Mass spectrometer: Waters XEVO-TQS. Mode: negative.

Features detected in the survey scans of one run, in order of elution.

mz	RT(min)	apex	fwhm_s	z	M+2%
341.662	6.80	1.1e7	10	-	-
469.395	6.80	1.1e7	10	-	-
469.202	6.80	1.1e7	12	-	-
159.809	6.80	1.0e7	110	-	-
468.754	6.80	9.8e6	10	-	-
342.046	6.80	9.2e6	6	-	-
341.726	6.80	8.7e6	8	-	-
159.681	6.80	8.7e6	73	-	-
469.459	6.80	8.6e6	10	-	-
469.523	6.80	8.3e6	12	-	-
468.690	6.80	7.9e6	14	-	-
342.302	6.80	7.1e6	8	-	-
160.193	6.80	6.3e6	18	-	-
341.982	6.80	6.2e6	8	-	-
161.538	6.80	6.0e6	45	-	-
161.922	6.80	5.7e6	20	-	-
407.098	6.80	5.3e6	8	-	-
159.873	6.83	1.1e7	77	-	-
468.818	6.83	9.7e6	10	-	-
236.459	6.83	8.5e6	71	-	-
468.626	6.83	6.9e6	10	-	-
161.858	6.83	6.3e6	35	-	-
161.730	6.83	5.9e6	18	-	-
424.257	6.83	5.5e6	10	-	-
407.226	6.83	5.5e6	10	-	-
161.666	6.83	4.5e6	22	-	-
162.114	6.83	4.3e6	31	-	-
259.575	6.83	4.0e6	73	-	-
161.474	6.83	3.9e6	29	-	-
247.345	6.83	3.0e6	18	-	-
159.617	6.87	9.0e6	65	-	-
231.145	6.87	8.6e6	31	-	-
236.331	6.87	6.4e6	33	-	-
133.297	6.87	5.1e6	57	-	-
161.986	6.87	4.7e6	29	-	-
235.179	6.90	8.8e6	33	-	-
161.602	6.90	4.7e6	57	-	-
162.050	6.90	4.7e6	51	-	-
332.634	6.90	3.2e6	12	-	-
234.218	6.93	9.0e6	33	-	-
